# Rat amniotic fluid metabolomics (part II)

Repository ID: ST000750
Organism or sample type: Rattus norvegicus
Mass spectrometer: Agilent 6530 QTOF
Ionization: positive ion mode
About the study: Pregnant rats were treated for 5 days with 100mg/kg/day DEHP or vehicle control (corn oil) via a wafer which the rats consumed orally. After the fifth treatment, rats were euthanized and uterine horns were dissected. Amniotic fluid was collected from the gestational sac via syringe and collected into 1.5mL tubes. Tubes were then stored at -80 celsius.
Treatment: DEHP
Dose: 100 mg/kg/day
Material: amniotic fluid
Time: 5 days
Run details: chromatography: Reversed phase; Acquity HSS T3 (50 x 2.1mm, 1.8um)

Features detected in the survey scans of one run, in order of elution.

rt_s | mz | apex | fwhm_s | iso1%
286 | 181.082 | 3.0e3 | 5 | -
287 | 168.013 | 2.1e3 | 9 | -
288 | 202.048 | 2.7e3 | 8 | -
290 | 261.132 | 6.2e3 | 6 | -
290 | 143.106 | 2.2e3 | 11 | -
291 | 144.000 | 2.7e3 | 6 | -
291 | 130.158 | 2.4e3 | 5 | -
292 | 129.983 | 2.9e3 | 12 | -
293 | 190.050 | 3.0e3 | 10 | -
293 | 128.986 | 1.9e3 | 14 | -
293 | 143.996 | 2.8e3 | 12 | -
293 | 184.997 | 2.1e3 | 17 | -
295 | 228.063 | 1.1e4 | 5 | -
295 | 229.064 | 4.9e3 | 5 | -
295 | 143.033 | 2.3e3 | 17 | -
296 | 127.985 | 2.1e3 | 19 | -
297 | 144.001 | 2.6e3 | 3 | -
297 | 116.028 | 2.0e3 | 92 | -
299 | 158.997 | 2.5e3 | 23 | -
299 | 157.058 | 2.1e3 | 8 | -
299 | 234.134 | 8.0e3 | 8 | -
299 | 256.116 | 3.8e3 | 9 | 17
299 | 136.544 | 2.2e3 | 8 | -
300 | 281.101 | 6.8e3 | 6 | 13
300 | 132.004 | 3.3e3 | 28 | -
301 | 277.134 | 3.4e3 | 5 | -
301 | 166.085 | 2.8e3 | 21 | -
302 | 129.979 | 2.9e3 | 6 | -
303 | 197.080 | 2.1e3 | 6 | -
306 | 126.984 | 7.1e3 | 39 | -
306 | 151.037 | 2.1e3 | 16 | -
309 | 167.013 | 9.6e3 | 95 | -
309 | 144.003 | 2.6e3 | 9 | -
310 | 126.991 | 6.8e3 | 8 | -
311 | 132.103 | 6.4e3 | 201 | -
311 | 182.994 | 3.7e3 | 3 | -
311 | 129.989 | 2.9e3 | 7 | -
311 | 143.967 | 2.4e3 | 19 | -
312 | 158.013 | 4.5e3 | 16 | -
312 | 151.044 | 2.4e3 | 23 | -
313 | 211.153 | 2.6e3 | 5 | -
314 | 261.134 | 7.8e3 | 5 | -
314 | 183.000 | 3.0e3 | 3 | -
314 | 262.134 | 2.8e3 | 5 | -
316 | 274.083 | 2.2e3 | 7 | -
317 | 93.055 | 6.5e3 | 8 | -
317 | 273.076 | 4.0e3 | 8 | -
317 | 182.998 | 3.0e3 | 5 | -
317 | 122.153 | 2.5e3 | 8 | -
318 | 218.036 | 2.0e3 | 8 | -
319 | 120.054 | 1.1e4 | 9 | -
319 | 273.142 | 1.9e3 | 3 | -
320 | 129.992 | 3.3e3 | 4 | -
320 | 143.044 | 2.0e3 | 11 | -
322 | 85.049 | 2.0e3 | 19 | -
323 | 142.975 | 3.1e3 | 18 | -
324 | 127.994 | 2.0e3 | 16 | -
324 | 185.006 | 1.9e3 | 8 | -
325 | 129.989 | 3.2e3 | 7 | -
325 | 251.057 | 1.1e4 | 5 | 19
325 | 181.092 | 5.2e3 | 5 | 13
325 | 435.210 | 2.0e3 | 6 | 34
326 | 126.993 | 6.8e3 | 16 | -
326 | 144.006 | 3.2e3 | 20 | -
327 | 170.028 | 8.8e3 | 11 | -
327 | 116.077 | 2.1e3 | 18 | -
327 | 129.986 | 3.1e3 | 3 | -
327 | 171.018 | 2.2e3 | 10 | -
328 | 295.158 | 2.3e3 | 5 | -
330 | 182.991 | 4.2e3 | 11 | -
331 | 159.003 | 2.3e3 | 7 | -
332 | 194.125 | 3.7e3 | 23 | -
333 | 923.012 | 3.6e3 | 119 | -
333 | 122.054 | 2.1e3 | 7 | -
335 | 197.130 | 1.2e4 | 4 | 17
335 | 129.983 | 3.8e3 | 14 | -
337 | 185.000 | 2.2e3 | 19 | -
338 | 151.037 | 2.4e3 | 42 | -
338 | 537.505 | 2.8e3 | 12 | 40
339 | 281.101 | 2.7e3 | 4 | -
339 | 537.256 | 2.5e3 | 13 | -
341 | 537.756 | 2.2e3 | 14 | -
342 | 143.035 | 2.0e3 | 17 | -
343 | 97.973 | 2.7e3 | 70 | -
344 | 197.079 | 2.0e3 | 12 | -
345 | 229.062 | 2.7e3 | 5 | -
345 | 170.990 | 1.9e3 | 14 | -
347 | 334.142 | 5.5e3 | 11 | 27
347 | 178.123 | 1.9e3 | 176 | -
347 | 212.090 | 1.9e3 | 5 | -
351 | 143.999 | 3.3e3 | 31 | -
351 | 170.992 | 1.9e3 | 17 | -
358 | 85.044 | 2.1e3 | 32 | -
359 | 134.041 | 1.9e3 | 32 | -
360 | 305.158 | 4.9e3 | 6 | 15
364 | 143.035 | 2.0e3 | 13 | -
365 | 61.009 | 3.0e3 | 10 | -
367 | 217.041 | 3.3e3 | 9 | -
367 | 195.115 | 2.5e3 | 5 | -
374 | 184.997 | 2.3e3 | 25 | -
376 | 245.096 | 5.4e3 | 7 | -
377 | 118.087 | 3.3e3 | 247 | -
377 | 267.081 | 2.6e3 | 7 | -
377 | 162.539 | 2.6e3 | 6 | 15
379 | 203.139 | 2.9e3 | 5 | -
379 | 136.041 | 2.0e3 | 19 | -
379 | 160.134 | 7.5e3 | 5 | 10
380 | 127.040 | 1.9e3 | 4 | -
381 | 385.127 | 3.4e3 | 6 | 26
381 | 61.009 | 2.3e3 | 10 | -
382 | 151.038 | 2.0e3 | 11 | -
382 | 171.099 | 2.5e3 | 7 | -
382 | 128.987 | 2.1e3 | 70 | -
383 | 217.040 | 2.7e3 | 10 | -
387 | 151.037 | 2.1e3 | 24 | -
387 | 233.092 | 2.1e3 | 8 | 28
391 | 143.034 | 2.1e3 | 24 | -
395 | 184.999 | 2.3e3 | 9 | -
396 | 134.040 | 2.0e3 | 36 | -
396 | 234.080 | 1.9e3 | 6 | -
396 | 369.132 | 4.8e3 | 8 | 21
396 | 182.566 | 3.0e3 | 8 | -
396 | 329.140 | 2.9e3 | 9 | -
397 | 127.558 | 4.2e3 | 5 | -
397 | 118.552 | 2.6e3 | 4 | -
397 | 85.043 | 2.2e3 | 27 | -
397 | 59.051 | 2.1e3 | 4 | -
397 | 371.241 | 2.1e3 | 3 | 17
397 | 139.112 | 9.6e3 | 4 | -
397 | 259.086 | 5.2e3 | 4 | 11
397 | 155.038 | 2.9e3 | 5 | -
397 | 136.042 | 2.0e3 | 48 | -
397 | 128.985 | 1.9e3 | 5 | -
398 | 128.070 | 1.9e3 | 24 | -
400 | 86.098 | 2.8e3 | 178 | -
401 | 184.999 | 2.2e3 | 8 | -
402 | 183.067 | 3.3e3 | 6 | -
402 | 85.043 | 2.1e3 | 3 | -
402 | 128.989 | 1.9e3 | 5 | -
403 | 140.068 | 2.2e3 | 107 | -
403 | 170.990 | 2.0e3 | 33 | -
404 | 116.070 | 2.4e3 | 194 | -
408 | 196.095 | 2.0e3 | 7 | -
410 | 143.998 | 3.3e3 | 44 | -
410 | 246.019 | 3.3e3 | 4 | -
410 | 184.999 | 2.3e3 | 6 | -
412 | 255.128 | 6.3e3 | 4 | -
412 | 85.043 | 2.4e3 | 13 | -
413 | 127.984 | 2.2e3 | 5 | -
415 | 207.100 | 2.5e3 | 5 | -
415 | 197.115 | 2.1e3 | 5 | -
417 | 158.005 | 4.9e3 | 183 | -
417 | 170.990 | 2.1e3 | 16 | -
417 | 144.000 | 3.2e3 | 9 | -
418 | 215.131 | 2.1e3 | 5 | -
421 | 349.185 | 5.9e3 | 5 | 17
421 | 260.187 | 4.6e3 | 5 | 20
423 | 297.139 | 4.2e3 | 4 | 27
424 | 299.155 | 3.9e3 | 4 | 20
426 | 134.040 | 2.0e3 | 87 | -
426 | 185.001 | 2.7e3 | 10 | -
429 | 196.095 | 4.6e3 | 6 | -
429 | 174.113 | 3.4e3 | 6 | -
431 | 184.995 | 2.4e3 | 5 | -
431 | 144.986 | 1.9e3 | 34 | -
432 | 143.998 | 4.4e3 | 41 | -
432 | 85.043 | 2.4e3 | 33 | -
433 | 263.126 | 2.0e3 | 5 | -
436 | 215.125 | 4.4e3 | 6 | -
436 | 215.127 | 4.1e3 | 6 | -
436 | 184.998 | 2.2e3 | 6 | -
438 | 242.176 | 3.2e3 | 6 | -
439 | 184.995 | 2.4e3 | 11 | -
440 | 186.996 | 2.1e3 | 19 | -
441 | 211.131 | 2.8e3 | 4 | -
442 | 459.131 | 2.0e3 | 5 | -
442 | 219.101 | 1.9e3 | 6 | -
443 | 426.123 | 3.5e3 | 7 | 29
444 | 182.566 | 8.2e3 | 6 | 25
444 | 283.133 | 1.1e4 | 6 | 18
444 | 329.139 | 8.3e3 | 6 | 20
444 | 203.078 | 3.8e3 | 6 | 31
444 | 311.129 | 3.8e3 | 6 | -
445 | 215.126 | 2.2e3 | 9 | -
445 | 565.773 | 2.0e3 | 23 | -
447 | 184.998 | 2.5e3 | 3 | -
450 | 143.034 | 2.2e3 | 68 | -
451 | 184.998 | 2.5e3 | 5 | -
452 | 184.995 | 2.5e3 | 5 | -
457 | 181.084 | 3.4e3 | 6 | -
457 | 127.986 | 2.6e3 | 160 | -
458 | 147.058 | 5.7e3 | 5 | -
459 | 85.042 | 2.5e3 | 4 | -
460 | 211.144 | 8.4e3 | 5 | 15
460 | 184.995 | 2.5e3 | 8 | -
461 | 362.242 | 4.6e3 | 9 | 24
461 | 208.099 | 3.3e3 | 6 | -
462 | 230.079 | 3.8e3 | 6 | 19
464 | 227.091 | 1.9e3 | 6 | -
472 | 115.959 | 2.2e3 | 176 | -
473 | 239.092 | 3.6e3 | 6 | 15
476 | 393.210 | 5.5e3 | 4 | 18
478 | 194.118 | 4.7e3 | 176 | -
478 | 170.989 | 2.1e3 | 23 | -
479 | 184.996 | 3.0e3 | 26 | -
480 | 85.043 | 2.7e3 | 22 | -
482 | 116.029 | 2.3e3 | 185 | -
486 | 211.142 | 4.1e3 | 5 | -
487 | 143.998 | 4.0e3 | 53 | -
488 | 97.970 | 2.9e3 | 125 | -
489 | 275.079 | 4.3e3 | 4 | -
489 | 184.997 | 2.5e3 | 3 | -
489 | 282.011 | 2.8e3 | 8 | -
490 | 209.128 | 2.3e3 | 4 | -
493 | 225.111 | 2.8e3 | 7 | -
493 | 142.052 | 2.5e3 | 5 | -
493 | 226.107 | 2.7e3 | 7 | -
493 | 204.124 | 2.3e3 | 8 | -
496 | 143.033 | 2.3e3 | 50 | -
497 | 197.116 | 3.5e3 | 4 | -
497 | 170.988 | 1.9e3 | 8 | -
498 | 219.100 | 1.1e4 | 5 | 16
498 | 220.101 | 2.0e3 | 4 | -
499 | 127.987 | 2.1e3 | 4 | -
499 | 85.043 | 2.7e3 | 10 | -
500 | 746.385 | 2.9e3 | 4 | 61
501 | 383.183 | 2.3e3 | 4 | 42
503 | 170.992 | 1.9e3 | 7 | -
503 | 176.071 | 2.6e3 | 6 | -
504 | 183.098 | 3.2e3 | 4 | -
504 | 184.995 | 3.0e3 | 17 | -
505 | 143.107 | 3.4e3 | 6 | -
507 | 466.216 | 3.3e3 | 3 | -
508 | 412.210 | 4.6e3 | 7 | 28
509 | 467.154 | 3.2e3 | 3 | 36
509 | 190.089 | 5.9e3 | 8 | 32
509 | 777.241 | 3.9e3 | 6 | -
509 | 212.586 | 3.8e3 | 8 | -
510 | 234.581 | 1.0e4 | 8 | 23
510 | 904.307 | 4.5e3 | 5 | 113
510 | 434.191 | 2.7e3 | 6 | -
510 | 368.122 | 2.5e3 | 5 | 42
510 | 723.255 | 2.5e3 | 4 | 82
510 | 361.165 | 2.2e3 | 5 | -
510 | 485.123 | 2.1e3 | 8 | -
510 | 720.247 | 2.0e3 | 4 | 71
510 | 933.284 | 2.0e3 | 6 | 87
510 | 885.334 | 9.7e3 | 4 | 109
510 | 731.238 | 7.9e3 | 7 | 44
510 | 737.253 | 7.0e3 | 6 | 47
510 | 773.231 | 6.3e3 | 6 | 46
510 | 304.123 | 5.8e3 | 6 | 43
510 | 301.145 | 5.7e3 | 6 | -
510 | 432.106 | 5.7e3 | 9 | 21
510 | 297.150 | 5.4e3 | 5 | 22
510 | 191.570 | 5.4e3 | 8 | -
510 | 335.122 | 5.0e3 | 5 | 36
510 | 237.128 | 3.2e3 | 4 | 27
510 | 409.125 | 2.6e3 | 7 | -
510 | 160.571 | 2.4e3 | 7 | -
510 | 896.324 | 2.0e3 | 4 | 113
511 | 299.164 | 9.5e3 | 6 | 23
511 | 741.243 | 6.6e3 | 5 | 95
511 | 347.150 | 5.0e3 | 5 | 25
511 | 747.209 | 4.1e3 | 5 | 47
511 | 385.105 | 3.2e3 | 5 | 26
511 | 746.203 | 2.7e3 | 5 | -
511 | 447.077 | 2.3e3 | 8 | -
511 | 191.572 | 5.0e3 | 7 | -
511 | 169.576 | 4.7e3 | 8 | 30
511 | 473.115 | 4.6e3 | 7 | 31
511 | 221.131 | 3.5e3 | 6 | -
511 | 162.053 | 3.4e3 | 7 | 23
511 | 778.239 | 3.0e3 | 6 | 47
511 | 255.126 | 1.9e3 | 3 | -
511 | 184.562 | 1.9e3 | 8 | -
512 | 204.561 | 4.2e3 | 8 | -
512 | 483.122 | 2.6e3 | 7 | -
512 | 211.096 | 6.4e3 | 7 | -
513 | 467.149 | 3.8e3 | 5 | -
513 | 183.567 | 2.7e3 | 5 | -
513 | 558.167 | 2.4e3 | 7 | 68
513 | 213.106 | 2.0e3 | 3 | -
514 | 181.084 | 2.7e3 | 11 | -
515 | 184.994 | 2.5e3 | 8 | -
516 | 148.076 | 4.5e3 | 5 | -
516 | 143.107 | 3.2e3 | 6 | -
519 | 143.034 | 1.9e3 | 18 | -
521 | 85.043 | 2.5e3 | 2 | -
521 | 211.095 | 2.0e3 | 7 | -
522 | 184.995 | 3.1e3 | 26 | -
523 | 260.090 | 2.0e3 | 6 | -
523 | 238.108 | 3.1e3 | 6 | -
525 | 437.237 | 4.1e3 | 4 | 22
526 | 170.990 | 2.1e3 | 44 | -
527 | 361.141 | 2.8e3 | 5 | -
527 | 186.996 | 2.3e3 | 6 | -
528 | 143.997 | 4.3e3 | 55 | -
530 | 594.044 | 4.3e3 | 13 | -
531 | 593.794 | 4.0e3 | 14 | 88
532 | 594.545 | 2.2e3 | 9 | -
533 | 184.992 | 3.0e3 | 10 | -
534 | 226.081 | 5.9e3 | 5 | 28
534 | 368.141 | 2.3e3 | 4 | -
535 | 205.568 | 8.2e3 | 5 | 27
535 | 241.157 | 5.2e3 | 5 | -
535 | 214.573 | 2.4e3 | 5 | 31
535 | 366.190 | 2.2e3 | 6 | 30
535 | 245.126 | 2.2e3 | 3 | -
535 | 345.168 | 2.0e3 | 5 | -
535 | 371.147 | 1.0e4 | 4 | 27
535 | 433.117 | 7.2e3 | 5 | 25
535 | 204.087 | 4.8e3 | 4 | 28
535 | 366.195 | 2.2e3 | 5 | 30
536 | 183.573 | 5.7e3 | 5 | 28
536 | 185.052 | 2.0e3 | 4 | -
540 | 192.066 | 6.2e3 | 7 | 14
540 | 252.157 | 3.2e3 | 5 | -
542 | 144.984 | 2.0e3 | 8 | -
551 | 271.116 | 2.6e3 | 4 | -
555 | 189.549 | 3.1e3 | 5 | -
556 | 321.095 | 4.6e3 | 5 | 20
556 | 189.547 | 2.9e3 | 6 | 25
556 | 212.092 | 2.0e3 | 4 | -
559 | 151.036 | 2.5e3 | 109 | -
559 | 143.033 | 2.2e3 | 74 | -
559 | 184.995 | 3.7e3 | 12 | -
560 | 227.127 | 2.1e3 | 9 | -
561 | 254.173 | 3.1e3 | 5 | -
561 | 186.995 | 2.0e3 | 19 | -
561 | 227.124 | 2.3e3 | 6 | -
561 | 253.176 | 2.1e3 | 3 | -
565 | 136.039 | 2.0e3 | 13 | -
565 | 222.960 | 2.0e3 | 66 | -
567 | 276.127 | 5.6e3 | 4 | 18
568 | 481.263 | 3.7e3 | 4 | -
573 | 204.105 | 5.1e3 | 6 | -
573 | 248.132 | 2.9e3 | 5 | -
578 | 184.995 | 3.4e3 | 16 | -
578 | 170.990 | 2.2e3 | 29 | -
580 | 186.994 | 2.0e3 | 8 | -
587 | 817.582 | 2.1e3 | 4 | -
588 | 184.992 | 3.6e3 | 7 | -
593 | 199.131 | 2.2e3 | 6 | -
594 | 168.985 | 2.0e3 | 30 | -
595 | 184.995 | 3.3e3 | 4 | -
597 | 471.197 | 2.9e3 | 7 | -
598 | 313.199 | 2.3e3 | 4 | -
598 | 170.990 | 2.0e3 | 27 | -
599 | 475.327 | 6.5e3 | 5 | 29
599 | 127.986 | 3.4e3 | 92 | -
600 | 127.984 | 2.5e3 | 6 | -
604 | 163.132 | 4.0e3 | 5 | -
606 | 123.056 | 2.7e3 | 7 | -
606 | 136.041 | 2.0e3 | 10 | -
606 | 197.081 | 2.7e3 | 4 | -
606 | 525.289 | 2.6e3 | 5 | 27
609 | 115.959 | 1.9e3 | 8 | -
611 | 143.033 | 2.3e3 | 9 | -
612 | 209.082 | 2.2e3 | 3 | -
612 | 186.994 | 2.0e3 | 6 | -
613 | 131.106 | 4.6e3 | 5 | -
614 | 123.057 | 4.4e3 | 5 | -
614 | 144.985 | 2.3e3 | 124 | -
614 | 207.159 | 9.2e3 | 5 | 19
614 | 73.066 | 3.0e3 | 5 | -
615 | 291.113 | 6.9e3 | 5 | 14
619 | 143.997 | 5.0e3 | 68 | -
619 | 923.013 | 1.9e3 | 204 | 23
621 | 144.984 | 2.0e3 | 5 | -
622 | 131.107 | 4.3e3 | 6 | -
622 | 207.159 | 9.7e3 | 5 | -
622 | 291.113 | 5.3e3 | 5 | -
622 | 123.057 | 3.6e3 | 5 | -
623 | 73.066 | 3.7e3 | 5 | -
623 | 186.995 | 2.0e3 | 10 | -
624 | 168.986 | 2.0e3 | 28 | -
624 | 870.405 | 1.9e3 | 5 | 109
626 | 190.087 | 2.2e3 | 5 | -
627 | 186.992 | 1.9e3 | 8 | -
630 | 123.056 | 2.5e3 | 5 | -
630 | 291.114 | 3.4e3 | 4 | 18
631 | 243.077 | 2.2e3 | 6 | -
631 | 170.989 | 2.4e3 | 24 | -
632 | 213.160 | 2.1e3 | 5 | -
635 | 149.003 | 2.6e3 | 156 | -
639 | 149.059 | 1.9e3 | 6 | -
639 | 179.105 | 6.7e3 | 5 | 16
640 | 213.111 | 2.6e3 | 3 | -
640 | 223.131 | 2.2e3 | 7 | -
640 | 253.175 | 2.1e3 | 4 | -
640 | 269.137 | 2.1e3 | 9 | -
640 | 285.097 | 6.5e3 | 4 | 17
641 | 569.314 | 2.1e3 | 4 | 32
643 | 247.094 | 6.0e3 | 5 | 19
643 | 168.985 | 2.3e3 | 37 | -
646 | 171.102 | 3.3e3 | 6 | 16
646 | 186.992 | 2.4e3 | 14 | -
646 | 211.095 | 8.0e3 | 6 | 12
646 | 134.547 | 2.2e3 | 6 | -
